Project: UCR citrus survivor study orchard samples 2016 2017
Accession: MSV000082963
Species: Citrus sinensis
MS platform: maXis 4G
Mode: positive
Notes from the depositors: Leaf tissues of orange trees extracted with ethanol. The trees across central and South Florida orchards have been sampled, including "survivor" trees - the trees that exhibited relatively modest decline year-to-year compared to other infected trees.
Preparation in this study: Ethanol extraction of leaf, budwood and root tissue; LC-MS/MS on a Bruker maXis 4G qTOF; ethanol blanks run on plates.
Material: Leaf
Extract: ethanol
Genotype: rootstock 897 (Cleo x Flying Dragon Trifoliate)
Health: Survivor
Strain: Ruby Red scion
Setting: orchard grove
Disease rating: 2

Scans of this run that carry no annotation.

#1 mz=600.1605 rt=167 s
(81.030 27),
(121.066 29),
(129.055 34),
(147.044 50),
(147.064 67),
(153.017 278),
(171.030 43),
(207.076 23),
(271.063 61),
(273.076 1000),
(274.076 203),
(275.079 26),
(289.062 25),
(331.101 125),
(332.278 26),
(345.238 32),
(347.041 38),
(365.059 73),
(419.136 28),
(435.125 41),
(446.108 37),
(457.113 28),
(473.069 51),
(491.079 28),
(561.622 27),
(581.189 30),
(597.205 25),
(597.312 24)

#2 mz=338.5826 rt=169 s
(85.029 571),
(109.067 234),
(125.987 221),
(152.992 325),
(159.004 571),
(173.098 299),
(177.058 351),
(178.060 260),
(180.079 260),
(188.146 325),
(189.053 338),
(200.958 286),
(209.236 519),
(211.031 403),
(217.073 247),
(217.980 273),
(219.028 623),
(235.031 377),
(237.979 441),
(247.076 273),
(254.983 273),
(269.072 325),
(271.054 623),
(275.038 351),
(289.037 312),
(299.746 325),
(327.075 1000),
(336.030 364)

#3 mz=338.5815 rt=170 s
(85.025 154),
(105.067 154),
(110.978 170),
(117.026 137),
(117.051 148),
(135.103 121),
(145.026 220),
(146.031 225),
(161.135 126),
(177.019 143),
(177.054 1000),
(199.005 165),
(199.137 148),
(218.874 126),
(223.993 137),
(271.061 874),
(271.134 209),
(275.069 126),
(279.087 121),
(308.065 148),
(309.001 159),
(309.065 170),
(310.077 176),
(318.084 214),
(321.201 126),
(327.073 385),
(337.004 121),
(337.056 148)

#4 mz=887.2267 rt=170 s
(91.043 36),
(137.060 28),
(166.142 29),
(271.061 1000),
(272.029 52),
(272.066 141),
(298.101 36),
(309.009 41),
(315.078 29),
(327.019 114),
(328.025 36),
(345.025 101),
(363.006 35),
(363.039 133),
(369.138 34),
(414.132 34),
(414.181 31),
(495.144 36),
(579.170 546),
(580.091 29),
(580.176 177),
(581.167 49),
(635.127 318),
(636.134 77),
(639.129 48),
(654.142 62),
(885.274 59),
(885.349 31)

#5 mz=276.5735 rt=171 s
(91.052 59),
(98.974 109),
(119.046 86),
(124.991 101),
(143.000 131),
(145.030 60),
(147.042 185),
(158.996 64),
(161.011 186),
(175.039 543),
(177.007 220),
(177.044 91),
(179.020 116),
(185.011 169),
(203.022 300),
(207.065 1000),
(208.068 107),
(221.033 150),
(222.047 330),
(231.053 169),
(234.950 120),
(245.031 118),
(255.729 65),
(256.060 636),
(257.066 68),
(257.093 77),
(263.045 255),
(265.065 163)

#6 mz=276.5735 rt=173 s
(119.051 248),
(124.983 120),
(142.990 135),
(147.047 105),
(158.997 162),
(161.010 180),
(175.038 290),
(203.029 207),
(207.062 1000),
(208.063 271),
(213.135 124),
(215.017 113),
(221.032 143),
(222.047 353),
(229.071 120),
(229.093 184),
(234.952 451),
(242.059 113),
(244.095 188),
(246.077 120),
(252.964 233),
(256.061 368),
(257.077 150),
(257.966 132),
(265.067 267),
(266.086 263),
(267.095 124),
(268.108 120)

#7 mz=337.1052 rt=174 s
(97.108 40),
(117.033 34),
(121.103 40),
(135.080 43),
(137.056 51),
(145.030 34),
(145.047 39),
(156.993 46),
(163.037 45),
(163.136 33),
(171.067 36),
(173.129 46),
(177.056 211),
(189.090 34),
(218.052 51),
(235.062 85),
(237.125 37),
(253.069 69),
(254.080 84),
(274.059 36),
(294.914 58),
(304.073 43),
(305.067 37),
(312.137 42),
(312.932 63),
(318.151 39),
(333.812 54),
(337.103 1000)

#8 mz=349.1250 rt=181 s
(83.014 53),
(95.087 30),
(125.058 28),
(127.001 64),
(137.095 29),
(158.044 41),
(163.061 33),
(164.068 25),
(166.053 41),
(217.063 26),
(218.082 30),
(219.017 74),
(226.029 29),
(245.117 302),
(246.118 48),
(255.033 54),
(279.181 32),
(282.085 34),
(283.123 50),
(285.016 29),
(317.059 28),
(327.069 32),
(329.182 28),
(332.057 46),
(344.078 26),
(345.718 26),
(347.145 26),
(349.126 1000)

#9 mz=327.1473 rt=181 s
(83.047 316),
(121.065 689),
(121.102 673),
(145.100 259),
(149.058 606),
(150.065 269),
(158.996 197),
(167.069 523),
(175.116 269),
(183.090 207),
(185.079 223),
(205.124 803),
(223.131 1000),
(229.043 280),
(237.022 207),
(239.073 295),
(240.076 466),
(241.041 223),
(241.139 244),
(259.099 549),
(271.090 306),
(274.069 202),
(287.043 238),
(297.110 777),
(302.071 228),
(309.230 269),
(315.070 212),
(317.067 249)

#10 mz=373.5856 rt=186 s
(85.026 53),
(98.976 46),
(124.989 80),
(143.002 56),
(147.044 66),
(153.017 598),
(154.022 50),
(171.028 61),
(185.013 109),
(201.003 73),
(203.021 69),
(219.018 68),
(221.033 95),
(225.003 57),
(237.028 112),
(243.025 58),
(261.030 73),
(271.059 55),
(272.055 44),
(273.075 1000),
(274.081 216),
(299.050 52),
(311.058 69),
(319.079 52),
(327.156 127),
(329.034 79),
(347.055 57),
(365.067 122)

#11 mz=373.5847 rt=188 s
(85.031 39),
(110.975 40),
(119.049 33),
(124.992 60),
(147.041 69),
(153.018 456),
(171.032 48),
(185.017 43),
(189.008 39),
(195.001 34),
(203.024 48),
(206.997 40),
(219.022 86),
(237.027 44),
(261.031 42),
(263.022 45),
(273.025 73),
(273.074 1000),
(274.083 114),
(291.041 36),
(311.024 36),
(317.054 84),
(319.075 83),
(327.160 38),
(329.034 36),
(347.064 63),
(365.071 136),
(371.064 38)

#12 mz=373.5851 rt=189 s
(85.029 39),
(119.049 31),
(124.990 66),
(139.006 28),
(147.044 40),
(153.019 592),
(154.017 38),
(158.997 36),
(177.057 30),
(189.005 31),
(203.021 75),
(219.020 59),
(225.008 34),
(243.020 31),
(273.075 1000),
(274.084 129),
(275.041 54),
(275.079 31),
(281.033 36),
(293.041 33),
(305.057 30),
(311.049 67),
(319.071 49),
(329.034 30),
(347.048 49),
(365.082 121),
(366.078 41),
(371.061 31)

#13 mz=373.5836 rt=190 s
(85.027 226),
(122.064 89),
(133.064 95),
(144.004 111),
(147.045 157),
(153.016 213),
(205.032 92),
(216.016 89),
(221.038 102),
(229.090 121),
(233.097 111),
(237.029 210),
(239.069 98),
(241.052 105),
(243.017 92),
(245.046 115),
(246.013 144),
(261.031 89),
(262.935 95),
(271.049 102),
(273.075 1000),
(299.050 134),
(308.129 115),
(327.159 134),
(329.146 102),
(338.098 92),
(365.083 118),
(371.109 131)

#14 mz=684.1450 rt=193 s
(145.051 59),
(147.067 71),
(175.040 64),
(201.051 62),
(207.058 66),
(257.060 48),
(271.059 1000),
(272.059 163),
(280.181 44),
(293.040 328),
(294.045 81),
(327.018 47),
(328.017 58),
(345.027 230),
(353.096 47),
(363.007 51),
(363.039 86),
(365.071 54),
(373.117 75),
(406.050 44),
(471.165 50),
(601.155 86),
(602.163 56),
(611.117 54),
(635.126 62),
(636.123 58),
(665.173 164),
(677.131 49)

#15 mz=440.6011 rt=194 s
(81.033 67),
(117.074 65),
(119.049 132),
(135.046 63),
(144.040 71),
(167.071 79),
(175.037 266),
(207.066 578),
(251.037 77),
(254.051 73),
(276.932 71),
(287.025 75),
(289.988 63),
(304.999 84),
(340.084 67),
(369.028 94),
(370.053 67),
(381.020 73),
(387.040 155),
(398.087 67),
(399.032 155),
(411.081 157),
(420.092 1000),
(421.091 123),
(423.129 117),
(429.050 303),
(430.054 84),
(438.140 75)

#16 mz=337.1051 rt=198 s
(84.948 36),
(103.054 52),
(135.114 73),
(139.035 38),
(143.000 39),
(176.049 39),
(189.006 38),
(191.026 38),
(197.013 45),
(202.043 38),
(203.020 36),
(207.064 120),
(237.004 35),
(239.029 48),
(253.035 45),
(258.057 87),
(260.048 78),
(261.023 38),
(265.028 38),
(266.171 39),
(274.863 36),
(293.072 35),
(294.916 74),
(301.071 333),
(320.011 55),
(322.113 48),
(324.366 46),
(337.103 1000)

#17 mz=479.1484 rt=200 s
(83.051 110),
(139.111 95),
(145.053 100),
(147.044 169),
(148.054 79),
(150.089 92),
(178.026 79),
(251.068 1000),
(252.065 226),
(252.090 92),
(269.082 367),
(285.065 123),
(285.170 92),
(287.231 79),
(289.062 100),
(302.177 115),
(313.075 85),
(314.073 126),
(318.104 110),
(347.165 100),
(360.379 95),
(382.198 113),
(397.101 87),
(428.468 82),
(441.094 103),
(458.124 85),
(460.133 77),
(477.169 238)

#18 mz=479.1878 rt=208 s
(95.088 52),
(105.033 55),
(107.088 74),
(121.099 56),
(133.099 76),
(141.128 56),
(149.132 100),
(151.075 55),
(161.096 52),
(171.113 50),
(207.058 53),
(210.020 55),
(213.089 52),
(229.077 53),
(237.037 68),
(242.080 53),
(251.069 388),
(252.065 129),
(269.076 250),
(289.055 544),
(290.068 64),
(308.255 52),
(318.099 92),
(326.111 55),
(391.129 52),
(415.425 76),
(436.018 53),
(479.187 1000)

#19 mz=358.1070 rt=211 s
(98.974 87),
(131.001 148),
(153.019 344),
(159.050 84),
(161.057 90),
(169.126 84),
(171.945 123),
(177.060 120),
(189.000 98),
(195.016 84),
(203.026 126),
(219.011 90),
(222.042 115),
(243.019 104),
(263.078 92),
(273.025 146),
(287.061 95),
(287.091 459),
(288.092 177),
(289.105 162),
(317.085 151),
(326.082 249),
(326.120 174),
(327.090 90),
(335.087 1000),
(336.089 219),
(337.078 126),
(343.147 162)

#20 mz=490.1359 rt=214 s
(125.103 26),
(145.034 28),
(177.056 72),
(192.018 28),
(199.149 25),
(200.063 55),
(207.066 37),
(221.192 30),
(227.059 46),
(231.070 25),
(242.038 50),
(242.081 1000),
(243.083 128),
(244.103 30),
(249.062 29),
(257.038 30),
(259.074 25),
(259.106 30),
(310.175 25),
(316.064 27),
(331.115 31),
(404.146 36),
(404.962 27),
(414.197 27),
(446.975 29),
(457.124 28),
(487.688 33),
(490.135 496)

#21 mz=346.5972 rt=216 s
(81.031 120),
(85.028 327),
(135.116 101),
(142.996 107),
(148.071 91),
(171.028 135),
(177.051 116),
(182.096 91),
(184.098 113),
(186.071 126),
(190.038 120),
(203.018 151),
(219.013 123),
(243.174 245),
(259.046 204),
(260.222 101),
(278.056 94),
(287.089 145),
(288.108 101),
(290.139 110),
(307.219 94),
(317.079 302),
(325.105 182),
(335.089 1000),
(336.096 113),
(338.098 160),
(339.079 101),
(343.044 258)

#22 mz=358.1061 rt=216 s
(85.028 152),
(129.054 98),
(147.064 55),
(153.018 270),
(161.061 130),
(182.993 49),
(195.022 67),
(203.024 69),
(219.016 104),
(224.055 44),
(237.028 83),
(250.035 46),
(253.056 138),
(262.059 56),
(287.052 81),
(287.089 423),
(288.092 83),
(317.079 825),
(318.088 59),
(319.051 68),
(326.082 671),
(327.088 74),
(335.091 1000),
(336.096 63),
(343.049 102),
(344.061 52),
(344.104 61),
(347.094 98)

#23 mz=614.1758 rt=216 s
(85.028 58),
(129.054 103),
(147.064 90),
(153.019 222),
(154.021 36),
(161.061 84),
(171.029 45),
(237.026 21),
(287.091 1000),
(288.095 156),
(289.099 32),
(319.052 21),
(331.101 69),
(343.049 32),
(361.059 84),
(362.064 41),
(379.072 84),
(460.124 43),
(471.137 49),
(487.092 24),
(595.206 24),
(614.173 22)

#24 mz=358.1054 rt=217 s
(85.029 274),
(121.064 46),
(129.052 187),
(153.018 290),
(161.058 170),
(195.028 69),
(201.006 46),
(203.016 62),
(206.999 49),
(219.019 150),
(223.005 53),
(237.031 61),
(243.017 98),
(253.052 86),
(254.063 75),
(287.091 272),
(288.090 65),
(301.042 76),
(308.073 101),
(317.079 529),
(318.080 85),
(326.083 226),
(335.090 1000),
(336.090 50),
(343.047 170),
(344.089 63),
(347.099 53),
(347.124 55)

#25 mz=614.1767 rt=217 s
(85.028 66),
(129.057 73),
(133.063 29),
(147.067 110),
(152.980 28),
(153.018 471),
(161.060 42),
(175.039 28),
(195.030 28),
(207.060 51),
(237.021 43),
(287.091 1000),
(288.093 261),
(291.266 51),
(319.045 32),
(325.039 34),
(327.288 30),
(331.104 81),
(343.059 65),
(361.057 97),
(379.074 61),
(381.066 28),
(449.145 46),
(461.124 28),
(505.103 36),
(575.346 32),
(581.186 28),
(611.220 33)

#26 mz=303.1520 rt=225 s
(137.061 10),
(154.024 6),
(170.080 9),
(182.051 9),
(183.077 9),
(187.091 10),
(190.082 7),
(197.076 9),
(198.077 6),
(202.076 7),
(204.084 8),
(213.107 8),
(220.099 7),
(235.102 10),
(235.135 6),
(255.136 8),
(256.101 12),
(258.118 9),
(259.101 15),
(265.107 28),
(279.145 10),
(284.089 9),
(285.143 15),
(288.098 9),
(288.147 36),
(289.152 13),
(294.148 117),
(303.152 1000)

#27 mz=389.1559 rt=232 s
(117.058 12),
(130.065 259),
(203.174 12),
(208.059 12),
(212.090 19),
(231.080 16),
(233.111 13),
(258.110 17),
(265.013 16),
(271.062 16),
(273.139 13),
(274.086 13),
(287.007 13),
(325.123 13),
(328.113 23),
(357.947 15),
(360.403 13),
(365.119 12),
(368.081 12),
(369.135 16),
(372.142 14),
(375.150 16),
(376.159 19),
(379.168 18),
(380.119 13),
(382.112 19),
(384.162 15),
(389.156 1000)

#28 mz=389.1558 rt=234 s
(107.084 20),
(128.990 13),
(130.066 235),
(131.070 42),
(144.116 15),
(170.061 35),
(186.792 12),
(201.062 13),
(219.023 14),
(221.099 12),
(240.096 13),
(270.095 12),
(285.091 12),
(286.108 12),
(316.122 13),
(324.117 23),
(325.071 11),
(325.123 31),
(333.111 12),
(349.099 15),
(359.785 11),
(367.144 13),
(375.005 13),
(375.157 18),
(376.681 16),
(377.188 21),
(380.151 17),
(389.155 1000)

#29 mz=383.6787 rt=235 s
(130.062 23),
(147.050 14),
(169.080 13),
(230.041 17),
(234.108 17),
(237.122 16),
(239.105 13),
(244.063 19),
(272.877 25),
(278.116 14),
(282.078 16),
(285.097 14),
(287.090 27),
(307.129 14),
(313.144 19),
(332.140 13),
(333.145 14),
(352.166 15),
(360.672 13),
(361.670 27),
(368.667 40),
(369.160 15),
(370.185 14),
(370.675 18),
(374.671 117),
(375.169 23),
(382.083 17),
(383.678 1000)

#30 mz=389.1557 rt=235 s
(130.063 126),
(137.125 11),
(168.816 12),
(170.059 30),
(189.077 16),
(203.080 14),
(234.037 13),
(237.053 16),
(237.091 12),
(242.082 17),
(253.093 12),
(267.131 12),
(281.101 19),
(284.057 12),
(284.092 15),
(292.095 17),
(325.126 16),
(325.165 11),
(349.141 21),
(353.196 12),
(354.928 12),
(360.144 15),
(362.695 18),
(376.097 18),
(378.175 12),
(386.653 11),
(386.685 12),
(389.157 1000)

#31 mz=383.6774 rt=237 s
(173.001 59),
(176.026 51),
(179.029 48),
(189.116 44),
(207.068 46),
(213.050 59),
(231.067 46),
(237.037 46),
(248.093 46),
(260.913 57),
(266.071 121),
(267.131 44),
(271.093 51),
(302.157 46),
(303.088 51),
(306.085 44),
(325.878 59),
(341.162 44),
(346.245 55),
(368.670 66),
(369.184 50),
(370.153 46),
(371.105 71),
(373.163 50),
(374.671 181),
(375.676 73),
(378.044 59),
(383.676 1000)

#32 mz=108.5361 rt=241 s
(87.006 367),
(96.009 1000)

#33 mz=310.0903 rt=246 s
(82.025 116),
(83.022 142),
(153.128 76),
(163.040 224),
(170.998 89),
(173.013 76),
(177.005 89),
(208.102 99),
(218.995 92),
(237.017 79),
(251.070 79),
(259.069 116),
(260.092 86),
(266.068 79),
(268.933 106),
(269.068 89),
(275.065 218),
(275.202 83),
(276.095 317),
(277.097 92),
(278.089 89),
(280.108 119),
(282.107 92),
(287.096 208),
(288.099 386),
(289.049 79),
(289.086 83),
(310.086 1000)

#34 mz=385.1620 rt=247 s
(105.071 81),
(120.080 90),
(137.060 76),
(143.038 84),
(163.040 73),
(175.041 128),
(201.019 76),
(215.031 154),
(229.084 96),
(263.884 105),
(271.074 87),
(285.107 81),
(315.000 73),
(315.997 105),
(318.787 87),
(333.655 108),
(340.912 78),
(345.085 87),
(347.890 96),
(361.078 73),
(365.170 76),
(366.136 96),
(370.052 113),
(371.109 93),
(379.075 128),
(380.112 105),
(383.033 113),
(385.162 1000)

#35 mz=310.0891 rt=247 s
(81.068 85),
(98.985 96),
(158.998 66),
(159.046 93),
(163.041 199),
(164.045 107),
(165.126 96),
(170.025 96),
(173.111 98),
(177.008 235),
(203.000 74),
(203.180 87),
(207.016 71),
(207.066 87),
(207.115 66),
(216.070 76),
(220.017 117),
(237.028 123),
(251.064 164),
(261.015 115),
(267.092 546),
(268.093 167),
(275.202 85),
(276.094 87),
(288.136 76),
(293.219 139),
(308.177 71),
(310.091 1000)

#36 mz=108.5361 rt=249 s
(87.004 313),
(98.511 1000),
(102.149 48)

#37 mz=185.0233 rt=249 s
(84.958 200),
(97.103 314),
(105.031 229),
(115.030 400),
(127.093 209),
(132.966 200),
(133.976 343),
(134.982 324),
(142.986 467),
(151.987 276),
(157.090 305),
(160.979 286),
(161.034 362),
(162.006 133),
(163.209 171),
(170.040 705),
(171.078 162),
(172.966 219),
(172.999 124),
(174.974 514),
(179.046 1000),
(181.013 248),
(182.052 343)

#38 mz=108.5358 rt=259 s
(87.003 407),
(96.009 189),
(97.513 88),
(98.511 1000),
(99.011 98)

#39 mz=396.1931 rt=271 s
(84.960 50),
(178.087 25),
(197.043 25),
(219.107 46),
(228.098 30),
(246.086 26),
(250.099 29),
(262.136 28),
(263.105 34),
(267.062 32),
(297.135 37),
(326.157 52),
(348.113 25),
(349.059 48),
(354.084 24),
(357.109 48),
(361.688 34),
(365.058 41),
(373.688 31),
(377.104 25),
(381.939 41),
(382.193 142),
(382.697 64),
(383.200 34),
(387.179 25),
(387.676 38),
(388.180 51),
(396.194 1000)

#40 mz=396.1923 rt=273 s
(86.095 27),
(106.063 16),
(199.798 18),
(214.114 35),
(217.092 25),
(227.093 28),
(229.081 20),
(259.119 19),
(265.064 21),
(297.143 42),
(299.128 17),
(310.993 18),
(315.065 17),
(318.099 21),
(322.140 23),
(325.653 27),
(339.652 46),
(340.666 20),
(349.057 23),
(353.688 17),
(354.880 18),
(373.194 18),
(373.679 18),
(382.197 87),
(382.697 42),
(387.682 102),
(388.210 18),
(396.194 1000)

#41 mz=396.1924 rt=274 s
(84.044 13),
(182.069 11),
(194.082 11),
(201.079 26),
(208.900 10),
(224.094 10),
(227.098 22),
(232.092 10),
(237.144 10),
(266.114 12),
(288.130 14),
(296.183 11),
(297.129 13),
(329.153 12),
(331.060 12),
(339.162 15),
(350.054 12),
(366.678 13),
(367.189 11),
(373.190 20),
(373.688 23),
(374.190 17),
(382.194 139),
(382.694 15),
(383.196 17),
(387.677 26),
(388.178 42),
(396.191 1000)

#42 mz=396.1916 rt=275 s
(165.090 30),
(165.173 13),
(178.052 13),
(203.079 13),
(212.905 16),
(214.053 14),
(215.072 13),
(224.002 14),
(226.111 15),
(227.096 16),
(228.099 13),
(230.121 13),
(288.136 19),
(297.142 29),
(306.138 21),
(312.150 31),
(322.140 25),
(324.661 19),
(333.668 16),
(340.263 14),
(365.189 29),
(373.686 31),
(382.192 136),
(382.698 26),
(387.175 15),
(387.676 34),
(388.191 20),
(396.192 1000)

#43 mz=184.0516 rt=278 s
(81.067 224),
(97.962 240),
(108.959 144),
(113.963 96),
(115.949 272),
(131.973 328),
(134.980 192),
(141.957 880),
(142.928 240),
(142.986 576),
(143.026 368),
(159.969 944),
(160.019 168),
(161.037 696),
(162.005 192),
(163.962 264),
(169.062 200),
(170.042 1000),
(171.045 272),
(172.983 456),
(174.969 160),
(177.966 200),
(179.048 344),
(180.036 304),
(182.055 256)

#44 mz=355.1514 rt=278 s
(135.117 79),
(162.995 79),
(185.022 98),
(189.129 82),
(215.042 94),
(220.937 64),
(221.110 110),
(230.025 73),
(232.168 101),
(236.025 67),
(248.940 82),
(259.105 73),
(266.959 61),
(269.095 98),
(285.040 73),
(288.924 82),
(299.990 76),
(313.057 73),
(315.077 61),
(316.895 104),
(335.005 88),
(342.967 85),
(346.865 82),
(348.155 67),
(349.060 125),
(353.082 64),
(353.135 534),
(355.150 1000)

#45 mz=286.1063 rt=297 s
(168.081 184),
(172.048 90),
(175.147 98),
(182.059 86),
(186.052 82),
(200.070 94),
(214.046 105),
(215.050 105),
(218.054 82),
(219.074 82),
(222.930 90),
(225.076 395),
(234.944 86),
(238.959 82),
(249.092 102),
(253.057 90),
(256.052 105),
(257.063 230),
(263.964 86),
(264.087 90),
(265.092 94),
(266.066 141),
(270.912 102),
(271.081 336),
(272.060 94),
(273.048 82),
(275.074 141),
(286.110 1000)

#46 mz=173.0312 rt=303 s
(120.982 119),
(130.034 119),
(131.014 83),
(131.953 156),
(132.001 307),
(149.946 156),
(150.015 1000),
(161.035 239),
(170.045 321)

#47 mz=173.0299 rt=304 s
(84.960 137),
(89.937 93),
(131.007 93),
(132.002 78),
(134.047 54),
(150.014 1000),
(152.017 93),
(155.080 112),
(161.036 73),
(165.998 137),
(168.022 98),
(171.172 176)

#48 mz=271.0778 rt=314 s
(135.114 224),
(142.973 302),
(152.077 284),
(163.145 198),
(180.011 250),
(197.044 293),
(198.035 216),
(219.035 198),
(219.208 224),
(221.064 190),
(222.024 233),
(228.030 241),
(229.071 310),
(230.077 198),
(233.038 1000),
(233.244 198),
(233.731 293),
(234.783 224),
(235.997 233),
(237.010 379),
(239.072 241),
(242.059 302),
(248.064 405),
(251.035 207),
(251.978 198),
(257.063 431),
(258.067 302),
(267.082 345)

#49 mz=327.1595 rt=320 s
(155.088 84),
(168.031 93),
(171.065 68),
(173.062 65),
(184.085 65),
(199.080 87),
(203.037 125),
(203.077 68),
(211.099 93),
(213.038 71),
(231.123 65),
(234.050 71),
(239.069 174),
(241.053 169),
(241.091 120),
(259.102 169),
(271.091 191),
(272.096 71),
(285.050 76),
(285.115 185),
(296.942 104),
(297.111 272),
(305.906 74),
(309.206 93),
(310.880 74),
(315.094 74),
(325.195 98),
(327.163 1000)

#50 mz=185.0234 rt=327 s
(84.046 64),
(84.957 47),
(111.082 77),
(125.095 60),
(129.069 43),
(133.042 110),
(133.974 164),
(142.988 211),
(143.979 37),
(145.122 67),
(152.030 184),
(155.058 70),
(155.084 201),
(156.978 77),
(161.038 649),
(162.029 70),
(170.041 1000),
(170.159 94),
(172.964 97),
(179.045 211),
(181.955 67),
(182.049 164),
(183.074 74)

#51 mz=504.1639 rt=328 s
(164.073 50),
(222.102 52),
(244.061 592),
(245.063 82),
(259.097 57),
(268.125 52),
(270.082 49),
(272.055 929),
(273.057 128),
(274.072 106),
(282.278 69),
(284.154 43),
(321.883 52),
(328.036 46),
(335.248 47),
(343.762 44),
(365.157 46),
(367.345 46),
(389.119 58),
(397.327 60),
(399.358 85),
(410.848 44),
(455.329 44),
(468.139 77),
(486.163 118),
(487.170 46),
(502.156 66),
(504.166 1000)
